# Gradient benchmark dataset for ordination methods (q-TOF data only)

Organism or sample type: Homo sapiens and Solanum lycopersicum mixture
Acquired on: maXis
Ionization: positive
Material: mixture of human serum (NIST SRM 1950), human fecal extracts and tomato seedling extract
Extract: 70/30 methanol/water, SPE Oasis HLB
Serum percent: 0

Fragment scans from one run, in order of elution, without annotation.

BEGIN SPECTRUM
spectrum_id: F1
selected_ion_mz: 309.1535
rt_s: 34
m/z & intensité \\
129.0233 & 23 \\
132.0785 & 5 \\
151.0399 & 5 \\
163.0392 & 6 \\
169.0493 & 7 \\
170.0188 & 5 \\
170.0693 & 7 \\
173.0538 & 9 \\
181.0494 & 96 \\
182.0522 & 14 \\
190.0783 & 6 \\
198.0302 & 5 \\
220.0348 & 6 \\
225.0758 & 87 \\
226.0785 & 19 \\
231.0661 & 48 \\
232.0673 & 5 \\
242.0215 & 6 \\
242.0573 & 20 \\
260.0678 & 19 \\
261.0740 & 6 \\
271.0969 & 7 \\
274.0480 & 8 \\
275.0490 & 18 \\
275.0913 & 100 \\
276.0950 & 19 \\
291.0587 & 6 \\
293.0815 & 5 \\
END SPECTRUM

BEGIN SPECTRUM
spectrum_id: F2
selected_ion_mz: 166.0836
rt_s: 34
m/z & intensité \\
77.0402 & 4 \\
84.0810 & 3 \\
91.0535 & 5 \\
93.0687 & 6 \\
103.0533 & 100 \\
104.0563 & 13 \\
107.0391 & 4 \\
117.0528 & 3 \\
118.0622 & 4 \\
120.0778 & 50 \\
121.0782 & 6 \\
134.0460 & 4 \\
151.0652 & 4 \\
161.0031 & 3 \\
END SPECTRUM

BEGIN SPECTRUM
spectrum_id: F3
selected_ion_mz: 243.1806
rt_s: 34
m/z & intensité \\
84.0794 & 12 \\
96.0830 & 10 \\
102.0485 & 11 \\
102.0872 & 19 \\
128.0461 & 10 \\
148.0737 & 14 \\
154.0625 & 6 \\
155.0149 & 6 \\
156.1386 & 5 \\
168.0727 & 6 \\
169.0750 & 10 \\
170.0613 & 48 \\
171.0688 & 6 \\
179.0569 & 7 \\
180.0574 & 8 \\
197.0713 & 86 \\
198.0759 & 15 \\
213.0723 & 7 \\
215.0819 & 100 \\
216.0833 & 26 \\
217.1058 & 6 \\
225.0697 & 8 \\
END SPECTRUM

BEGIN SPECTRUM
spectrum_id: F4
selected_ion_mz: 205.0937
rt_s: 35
m/z & intensité \\
91.0515 & 8 \\
105.0363 & 8 \\
115.0536 & 15 \\
117.0550 & 15 \\
118.0637 & 100 \\
119.0690 & 16 \\
121.0759 & 8 \\
121.1074 & 6 \\
130.0637 & 26 \\
132.0454 & 13 \\
132.0803 & 28 \\
133.0816 & 10 \\
142.0605 & 26 \\
143.0713 & 48 \\
144.0548 & 8 \\
144.0803 & 25 \\
145.0835 & 5 \\
146.0589 & 75 \\
147.0616 & 11 \\
148.0767 & 6 \\
159.0911 & 19 \\
160.0390 & 11 \\
161.0850 & 6 \\
170.0577 & 35 \\
178.0489 & 32 \\
184.9519 & 7 \\
188.0670 & 24 \\
189.0823 & 8 \\
END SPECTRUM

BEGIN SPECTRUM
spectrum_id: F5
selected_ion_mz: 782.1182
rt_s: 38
m/z & intensité \\
144.0795 & 100 \\
145.0829 & 11 \\
161.1053 & 8 \\
622.0289 & 20 \\
END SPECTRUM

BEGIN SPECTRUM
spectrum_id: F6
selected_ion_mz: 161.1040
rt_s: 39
m/z & intensité \\
89.0367 & 4 \\
91.0546 & 7 \\
103.0544 & 6 \\
115.0533 & 32 \\
116.0572 & 6 \\
117.0670 & 24 \\
118.0642 & 5 \\
127.0527 & 5 \\
128.0570 & 5 \\
129.0520 & 4 \\
142.0646 & 12 \\
143.0710 & 62 \\
144.0791 & 100 \\
145.0823 & 15 \\
146.0615 & 4 \\
155.0593 & 15 \\
END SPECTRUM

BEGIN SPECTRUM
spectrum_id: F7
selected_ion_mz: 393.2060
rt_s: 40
m/z & intensité \\
109.0289 & 7 \\
127.0410 & 7 \\
144.0792 & 19 \\
149.0190 & 8 \\
150.0233 & 6 \\
153.0183 & 20 \\
165.0505 & 6 \\
179.0457 & 10 \\
185.1008 & 7 \\
190.0298 & 5 \\
191.0723 & 6 \\
195.0655 & 8 \\
223.0272 & 5 \\
223.0582 & 58 \\
224.0618 & 25 \\
228.0982 & 9 \\
230.0525 & 6 \\
248.0692 & 5 \\
287.0550 & 6 \\
289.0585 & 6 \\
328.0042 & 6 \\
334.1288 & 7 \\
343.1926 & 7 \\
347.1884 & 7 \\
348.0058 & 5 \\
393.2075 & 100 \\
END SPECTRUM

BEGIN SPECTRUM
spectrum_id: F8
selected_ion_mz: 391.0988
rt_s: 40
m/z & intensité \\
87.0565 & 4 \\
127.0368 & 7 \\
137.0575 & 9 \\
139.0383 & 12 \\
140.9694 & 4 \\
144.0804 & 5 \\
145.0205 & 4 \\
149.0164 & 5 \\
153.0168 & 24 \\
153.0509 & 7 \\
165.0357 & 9 \\
173.0994 & 5 \\
177.0614 & 7 \\
179.0336 & 16 \\
209.0451 & 5 \\
223.0599 & 100 \\
224.0638 & 8 \\
247.0568 & 9 \\
248.0598 & 4 \\
264.1305 & 5 \\
273.1229 & 4 \\
275.0515 & 6 \\
281.0849 & 5 \\
303.0492 & 4 \\
316.1691 & 4 \\
329.1720 & 4 \\
347.1829 & 6 \\
357.1367 & 4 \\
END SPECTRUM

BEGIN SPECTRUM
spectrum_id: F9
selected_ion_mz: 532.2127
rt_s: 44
m/z & intensité \\
112.0897 & 5 \\
143.0340 & 6 \\
152.0438 & 7 \\
190.0844 & 5 \\
231.0662 & 8 \\
263.1182 & 6 \\
265.0851 & 13 \\
266.0882 & 7 \\
275.0550 & 10 \\
275.0940 & 17 \\
293.0889 & 6 \\
295.0614 & 6 \\
297.1087 & 13 \\
311.0875 & 5 \\
315.1016 & 6 \\
319.0804 & 8 \\
325.1122 & 8 \\
327.1091 & 9 \\
340.1082 & 5 \\
342.0668 & 6 \\
342.1034 & 6 \\
343.1034 & 10 \\
377.0166 & 5 \\
429.1520 & 6 \\
473.0778 & 6 \\
473.1414 & 100 \\
474.1451 & 35 \\
475.1496 & 14 \\
END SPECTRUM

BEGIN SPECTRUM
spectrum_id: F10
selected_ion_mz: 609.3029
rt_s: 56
m/z & intensité \\
88.0390 & 3 \\
177.0536 & 4 \\
287.0445 & 3 \\
303.0524 & 20 \\
304.0587 & 3 \\
609.3088 & 100 \\
END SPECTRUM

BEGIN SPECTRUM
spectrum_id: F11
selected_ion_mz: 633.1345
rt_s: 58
m/z & intensité \\
161.0134 & 3 \\
177.0073 & 3 \\
185.0176 & 3 \\
203.0211 & 3 \\
219.0159 & 7 \\
237.0281 & 3 \\
303.0496 & 25 \\
304.0536 & 4 \\
324.0215 & 10 \\
325.0302 & 9 \\
326.0325 & 3 \\
331.0995 & 49 \\
332.1025 & 6 \\
340.9977 & 3 \\
365.0543 & 2 \\
365.0836 & 3 \\
377.0188 & 11 \\
378.0276 & 3 \\
395.0293 & 13 \\
396.0380 & 2 \\
419.0326 & 8 \\
477.9928 & 2 \\
487.0939 & 3 \\
503.0525 & 4 \\
622.0253 & 14 \\
623.0239 & 4 \\
631.0992 & 2 \\
633.1415 & 100 \\
END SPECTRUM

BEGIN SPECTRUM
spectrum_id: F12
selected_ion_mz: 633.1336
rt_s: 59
m/z & intensité \\
97.0282 & 4 \\
129.0540 & 5 \\
177.0074 & 7 \\
179.0233 & 4 \\
185.0439 & 5 \\
201.0100 & 6 \\
203.0173 & 6 \\
207.0213 & 4 \\
219.0156 & 16 \\
237.0304 & 7 \\
303.0502 & 55 \\
304.0503 & 12 \\
324.0228 & 20 \\
325.0309 & 15 \\
331.0988 & 100 \\
332.1034 & 13 \\
341.0004 & 5 \\
359.0055 & 6 \\
377.0155 & 16 \\
395.0277 & 31 \\
396.0323 & 5 \\
400.0330 & 4 \\
419.0265 & 7 \\
485.0440 & 10 \\
487.0797 & 8 \\
503.0515 & 10 \\
622.0283 & 16 \\
631.1049 & 5 \\
END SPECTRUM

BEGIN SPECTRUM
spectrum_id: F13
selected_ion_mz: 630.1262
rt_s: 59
m/z & intensité \\
129.0521 & 9 \\
158.9997 & 4 \\
177.0070 & 7 \\
179.0241 & 5 \\
185.0112 & 6 \\
201.0091 & 15 \\
203.0276 & 11 \\
219.0170 & 23 \\
237.0261 & 13 \\
303.0497 & 100 \\
304.0541 & 22 \\
305.0651 & 4 \\
324.0197 & 10 \\
325.0361 & 12 \\
331.0996 & 64 \\
340.9966 & 9 \\
366.0703 & 4 \\
377.0177 & 26 \\
395.0291 & 35 \\
396.0358 & 7 \\
397.0360 & 6 \\
419.0303 & 28 \\
437.0383 & 4 \\
485.0272 & 14 \\
487.0888 & 5 \\
503.0519 & 15 \\
504.0515 & 5 \\
521.0597 & 6 \\
END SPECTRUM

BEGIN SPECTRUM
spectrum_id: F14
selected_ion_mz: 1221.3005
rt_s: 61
m/z & intensité \\
303.0501 & 100 \\
304.0524 & 16 \\
465.1031 & 14 \\
END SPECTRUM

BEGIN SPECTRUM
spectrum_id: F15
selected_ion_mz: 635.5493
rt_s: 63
m/z & intensité \\
148.0501 & 5 \\
179.0266 & 8 \\
201.0091 & 6 \\
219.0211 & 10 \\
225.0262 & 5 \\
237.0201 & 6 \\
290.0056 & 5 \\
303.0519 & 50 \\
304.0513 & 7 \\
323.9680 & 5 \\
324.0248 & 11 \\
325.0277 & 14 \\
331.1018 & 73 \\
334.0641 & 6 \\
371.1565 & 5 \\
377.0125 & 15 \\
395.0239 & 23 \\
396.0344 & 8 \\
401.0118 & 5 \\
419.0079 & 5 \\
487.0847 & 7 \\
521.0626 & 6 \\
540.0053 & 8 \\
558.0233 & 6 \\
622.0300 & 47 \\
623.0502 & 6 \\
624.0398 & 6 \\
633.1433 & 100 \\
END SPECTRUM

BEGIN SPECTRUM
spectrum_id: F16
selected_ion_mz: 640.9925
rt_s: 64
m/z & intensité \\
137.0577 & 7 \\
178.0574 & 6 \\
332.1529 & 6 \\
339.2161 & 6 \\
439.9705 & 6 \\
455.9839 & 8 \\
518.0183 & 8 \\
538.0164 & 7 \\
582.0235 & 19 \\
599.9590 & 6 \\
602.0228 & 100 \\
603.0339 & 9 \\
622.0365 & 9 \\
637.9642 & 13 \\
END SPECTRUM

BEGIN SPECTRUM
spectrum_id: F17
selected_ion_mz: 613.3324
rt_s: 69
m/z & intensité \\
115.0490 & 2 \\
120.0559 & 2 \\
199.0730 & 2 \\
303.0488 & 51 \\
304.0529 & 9 \\
305.0445 & 3 \\
337.2047 & 3 \\
558.0040 & 2 \\
613.3407 & 100 \\
END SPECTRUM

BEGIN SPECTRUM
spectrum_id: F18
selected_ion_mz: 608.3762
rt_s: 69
m/z & intensité \\
84.0419 & 5 \\
89.0630 & 6 \\
133.0845 & 19 \\
177.1135 & 6 \\
240.0988 & 5 \\
271.1391 & 5 \\
302.9427 & 5 \\
303.0107 & 6 \\
303.0511 & 100 \\
304.0539 & 10 \\
591.3500 & 5 \\
END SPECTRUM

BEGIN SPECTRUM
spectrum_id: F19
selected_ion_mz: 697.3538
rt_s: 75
m/z & intensité \\
100.0482 & 3 \\
152.9782 & 3 \\
339.2140 & 3 \\
622.0255 & 10 \\
624.0314 & 3 \\
649.0079 & 3 \\
697.3620 & 100 \\
END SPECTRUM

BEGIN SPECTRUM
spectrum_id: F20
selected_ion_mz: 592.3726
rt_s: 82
m/z & intensité \\
93.0498 & 5 \\
100.0712 & 5 \\
109.0317 & 5 \\
112.0757 & 7 \\
145.0442 & 5 \\
149.1293 & 6 \\
255.2186 & 6 \\
287.0554 & 48 \\
288.0829 & 5 \\
331.0967 & 5 \\
337.1861 & 8 \\
355.1957 & 5 \\
435.2714 & 5 \\
574.3740 & 100 \\
575.2468 & 5 \\
575.3705 & 37 \\
576.3906 & 12 \\
577.3920 & 9 \\
END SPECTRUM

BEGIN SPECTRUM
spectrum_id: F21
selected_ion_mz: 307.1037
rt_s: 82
m/z & intensité \\
142.0684 & 4 \\
146.0632 & 6 \\
188.0691 & 5 \\
234.1083 & 4 \\
261.1024 & 100 \\
262.1058 & 17 \\
263.1034 & 6 \\
307.1062 & 16 \\
END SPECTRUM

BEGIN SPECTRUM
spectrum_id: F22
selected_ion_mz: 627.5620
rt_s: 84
m/z & intensité \\
93.0718 & 4 \\
129.0524 & 4 \\
158.9943 & 5 \\
161.0095 & 4 \\
219.0159 & 4 \\
287.0553 & 5 \\
288.0615 & 5 \\
310.9440 & 5 \\
311.0660 & 4 \\
325.0093 & 5 \\
361.0262 & 13 \\
362.0271 & 7 \\
379.0328 & 12 \\
380.0420 & 5 \\
407.9933 & 4 \\
415.9895 & 4 \\
457.9913 & 6 \\
471.0474 & 6 \\
479.9976 & 7 \\
541.0078 & 7 \\
542.0048 & 9 \\
543.0178 & 8 \\
560.0120 & 7 \\
622.0210 & 32 \\
623.0320 & 12 \\
624.0323 & 100 \\
625.0425 & 41 \\
626.0453 & 7 \\
END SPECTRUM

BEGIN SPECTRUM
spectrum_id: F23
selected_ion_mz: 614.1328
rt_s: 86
m/z & intensité \\
219.0148 & 10 \\
229.0563 & 11 \\
241.1221 & 10 \\
243.0906 & 11 \\
287.0569 & 91 \\
288.0634 & 14 \\
303.0495 & 20 \\
305.0552 & 12 \\
308.0279 & 29 \\
309.0329 & 19 \\
331.0978 & 100 \\
334.1520 & 10 \\
335.1840 & 16 \\
361.0160 & 14 \\
379.0401 & 18 \\
558.0083 & 10 \\
END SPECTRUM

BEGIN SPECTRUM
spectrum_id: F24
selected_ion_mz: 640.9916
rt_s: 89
m/z & intensité \\
116.0048 & 6 \\
223.0205 & 5 \\
337.2037 & 5 \\
371.9681 & 5 \\
399.1469 & 5 \\
455.9921 & 9 \\
460.9787 & 6 \\
477.9894 & 5 \\
518.0053 & 6 \\
520.0124 & 6 \\
538.0126 & 7 \\
540.0157 & 10 \\
541.9496 & 5 \\
561.9957 & 6 \\
582.0387 & 11 \\
602.0228 & 100 \\
603.0279 & 12 \\
617.9708 & 7 \\
637.9709 & 12 \\
END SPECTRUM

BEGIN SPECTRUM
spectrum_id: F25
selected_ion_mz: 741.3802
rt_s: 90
m/z & intensité \\
477.1579 & 5 \\
602.0181 & 8 \\
622.0343 & 9 \\
741.3832 & 100 \\
END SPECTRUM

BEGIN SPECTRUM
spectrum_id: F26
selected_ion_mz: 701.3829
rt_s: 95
m/z & intensité \\
128.0646 & 30 \\
182.0508 & 33 \\
183.0857 & 33 \\
602.0275 & 36 \\
622.0284 & 50 \\
644.0095 & 100 \\
END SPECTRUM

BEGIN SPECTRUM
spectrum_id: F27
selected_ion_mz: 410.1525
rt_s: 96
m/z & intensité \\
152.9759 & 4 \\
169.9915 & 4 \\
171.0957 & 4 \\
203.0944 & 4 \\
243.9369 & 3 \\
254.0791 & 8 \\
257.0469 & 4 \\
259.0836 & 9 \\
267.0978 & 4 \\
272.0916 & 12 \\
273.0967 & 13 \\
284.0842 & 4 \\
285.0519 & 4 \\
285.0999 & 34 \\
302.1046 & 5 \\
317.1950 & 4 \\
321.2103 & 7 \\
327.1701 & 4 \\
339.2184 & 11 \\
340.2131 & 4 \\
357.2290 & 4 \\
374.0992 & 4 \\
374.1400 & 12 \\
375.0960 & 3 \\
392.1472 & 41 \\
393.1491 & 10 \\
394.1537 & 4 \\
410.1573 & 100 \\
END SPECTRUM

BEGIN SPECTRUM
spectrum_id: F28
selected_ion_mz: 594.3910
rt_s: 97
m/z & intensité \\
112.0746 & 12 \\
255.2098 & 4 \\
574.3743 & 6 \\
576.3885 & 100 \\
577.3912 & 38 \\
578.3931 & 9 \\
END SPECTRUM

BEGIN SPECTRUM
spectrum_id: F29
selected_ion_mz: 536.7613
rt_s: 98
m/z & intensité \\
84.0799 & 5 \\
97.0282 & 6 \\
100.0748 & 4 \\
112.0738 & 32 \\
113.0815 & 4 \\
115.0342 & 6 \\
124.1112 & 6 \\
133.1003 & 3 \\
145.0484 & 6 \\
161.1320 & 7 \\
253.1957 & 3 \\
255.2091 & 5 \\
414.3357 & 31 \\
415.3383 & 7 \\
457.2096 & 4 \\
479.1370 & 7 \\
527.7625 & 100 \\
528.2663 & 56 \\
528.7670 & 20 \\
END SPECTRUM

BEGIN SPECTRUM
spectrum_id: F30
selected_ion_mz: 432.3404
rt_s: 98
m/z & intensité \\
112.0740 & 23 \\
255.2140 & 3 \\
256.2101 & 3 \\
271.2067 & 4 \\
273.2218 & 6 \\
412.3138 & 5 \\
414.3367 & 100 \\
415.3395 & 27 \\
416.3377 & 3 \\
432.3425 & 3 \\
END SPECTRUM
